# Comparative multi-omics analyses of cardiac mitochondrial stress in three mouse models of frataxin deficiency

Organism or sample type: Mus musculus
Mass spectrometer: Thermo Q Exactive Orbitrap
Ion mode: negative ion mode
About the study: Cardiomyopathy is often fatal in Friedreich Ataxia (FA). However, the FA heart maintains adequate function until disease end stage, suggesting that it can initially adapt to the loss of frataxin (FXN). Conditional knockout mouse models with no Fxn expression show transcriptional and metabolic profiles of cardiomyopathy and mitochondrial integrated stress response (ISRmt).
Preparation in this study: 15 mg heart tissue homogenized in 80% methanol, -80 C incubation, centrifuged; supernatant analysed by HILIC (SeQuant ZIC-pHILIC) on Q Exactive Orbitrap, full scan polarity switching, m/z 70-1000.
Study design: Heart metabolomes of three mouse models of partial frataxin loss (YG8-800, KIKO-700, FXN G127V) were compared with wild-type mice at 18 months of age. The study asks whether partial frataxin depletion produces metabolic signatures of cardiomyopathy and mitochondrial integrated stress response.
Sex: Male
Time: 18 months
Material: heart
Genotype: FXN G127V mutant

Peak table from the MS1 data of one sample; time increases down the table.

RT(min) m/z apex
1.68 222.936 1.2e4
1.70 117.075 1.4e4
1.70 427.053 1.2e4
1.70 166.993 1.2e4
1.73 177.032 2.9e4
1.73 112.048 2.7e4
1.73 239.067 1.1e4
1.75 295.819 1.2e4
1.77 109.008 4.3e4
1.77 149.947 2.3e4
1.79 151.021 1.5e4
1.79 119.039 1.1e4
1.81 149.989 8.4e4
1.81 110.001 3.9e4
1.81 695.311 3.2e4
1.81 112.047 2.7e4
1.81 166.025 1.9e4
1.81 154.993 1.8e4
1.81 107.956 1.5e4
1.81 148.023 1.2e4
1.81 235.046 1.2e4
1.83 169.834 4.7e4
1.83 167.836 4.1e4
1.83 150.042 4.0e4
1.83 166.040 3.1e4
1.83 171.831 2.7e4
1.83 132.868 2.0e4
1.83 123.003 1.4e4
1.83 223.019 1.4e4
1.83 132.057 1.2e4
1.86 223.028 5.4e4
1.86 481.034 4.2e4
1.86 314.078 2.9e4
1.86 128.040 2.2e4
1.86 177.048 1.5e4
1.86 145.999 1.4e4
1.86 525.111 1.3e4
1.88 393.277 8.0e4
1.88 403.306 4.9e4
1.88 210.950 3.8e4
1.88 437.240 3.7e4
1.88 410.221 3.6e4
1.88 269.248 1.7e4
1.88 127.034 1.5e4
1.88 128.018 1.2e4
1.88 169.014 1.1e4
1.90 461.099 7.9e4
1.90 417.022 5.6e4
1.90 599.400 2.7e4
1.90 315.075 2.4e4
1.90 184.927 2.1e4
1.90 137.967 1.9e4
1.90 412.966 1.9e4
1.92 541.359 1.0e5
1.92 323.106 8.9e4
1.92 149.989 8.0e4
1.92 640.399 6.2e4
1.92 325.184 4.5e4
1.92 211.946 4.5e4
1.92 401.027 3.4e4
1.92 473.217 3.4e4
1.92 128.030 2.4e4
1.92 393.092 1.8e4
1.92 187.072 1.3e4
1.92 195.030 1.3e4
1.94 311.168 6.8e4
1.94 353.010 4.8e4
1.94 553.285 4.8e4
1.94 531.302 3.8e4
1.94 325.103 3.1e4
1.94 347.150 2.8e4
1.94 305.140 2.2e4
1.94 91.022 1.7e4
1.94 253.093 1.4e4
1.96 297.153 8.7e4
1.96 443.088 1.8e4
1.96 408.084 1.7e4
1.96 144.992 1.4e4
1.98 237.117 4.4e4
1.98 349.130 3.1e4
1.98 445.199 2.4e4
1.98 297.047 2.1e4
1.98 239.067 1.3e4
2.00 279.127 7.7e4
2.00 333.074 4.8e4
2.00 182.930 4.2e4
2.00 241.056 3.3e4
2.00 253.217 2.0e4
2.02 269.121 7.9e4
2.02 240.058 4.1e4
2.02 288.997 2.4e4
2.02 303.233 2.3e4
2.02 125.044 1.5e4
2.02 138.028 1.4e4
2.02 119.039 1.3e4
2.05 249.153 9.3e4
2.05 121.041 3.3e4
2.05 379.076 2.0e4
2.07 281.143 5.4e4
2.07 191.108 2.2e4
2.07 341.155 2.1e4
2.07 279.233 2.0e4
2.07 246.057 1.6e4
2.07 131.054 1.6e4
2.07 157.033 1.6e4
2.07 170.010 1.6e4
2.07 212.056 1.5e4
2.07 166.062 1.5e4
2.07 160.025 1.4e4
2.07 193.050 1.4e4
2.09 144.965 6.9e4
2.09 368.174 4.9e4
2.09 447.134 3.5e4
2.09 119.025 1.8e4
2.09 205.025 1.7e4
2.09 154.022 1.6e4
2.09 173.035 1.3e4
2.09 145.025 1.2e4
2.11 274.979 4.9e4
2.11 255.106 4.8e4
2.11 367.233 4.3e4
2.11 146.987 2.7e4
2.11 297.243 2.4e4
2.11 112.988 2.4e4
2.11 217.035 1.8e4
2.11 146.036 1.2e4
2.13 227.201 9.9e4
2.13 138.067 1.5e4
2.13 159.102 1.4e4
2.15 177.032 2.6e4
2.15 104.043 1.4e4
2.17 233.046 3.7e4
2.17 128.040 2.3e4
2.17 225.186 2.2e4
2.17 125.900 2.1e4
2.17 223.134 1.9e4
2.17 232.046 1.8e4
2.17 272.096 1.5e4
2.17 199.097 1.4e4
2.17 145.999 1.3e4
2.20 225.062 4.2e4
2.20 295.227 4.1e4
2.20 237.149 3.4e4
2.20 223.170 2.6e4
2.20 645.333 2.1e4
2.20 177.048 1.9e4
2.20 293.212 1.8e4
2.20 186.041 1.8e4
2.20 689.358 1.8e4
2.20 138.039 1.6e4
2.20 243.196 1.4e4
2.22 241.181 7.1e4
2.22 213.186 4.9e4
2.22 269.212 3.4e4
2.22 154.993 1.9e4
2.22 309.171 1.7e4
2.22 151.021 1.7e4
2.22 150.886 1.5e4
2.22 277.144 1.5e4
2.22 160.999 1.3e4
2.22 319.158 1.3e4
2.22 175.040 1.2e4
2.24 239.165 1.1e5
2.24 293.176 8.7e4
2.24 582.377 6.4e4
2.24 287.197 3.9e4
2.24 121.041 2.9e4
2.24 601.307 1.9e4
2.24 561.312 1.7e4
2.24 136.051 1.5e4
2.24 211.170 1.5e4
2.24 207.030 1.4e4
2.26 197.154 4.9e4
2.26 274.112 3.1e4
2.26 557.280 1.7e4
2.26 83.014 1.5e4
2.26 311.222 1.4e4
2.26 166.993 1.3e4
2.26 271.228 1.3e4
2.28 185.154 9.0e4
2.28 517.286 2.9e4
2.28 201.149 2.8e4
2.28 554.345 1.8e4
2.28 227.165 1.6e4
2.28 183.066 1.5e4
2.30 289.184 1.1e5
2.30 215.165 4.1e4
2.30 473.260 3.1e4
2.30 277.976 2.3e4
2.30 149.977 1.8e4
2.30 279.973 1.8e4
2.30 183.102 1.2e4
2.33 209.118 8.4e4
2.33 149.988 7.8e4
2.33 110.001 3.7e4
2.33 195.139 2.0e4
2.35 429.233 3.3e4
2.35 255.010 3.1e4
2.35 127.034 1.4e4
2.35 113.026 1.1e4
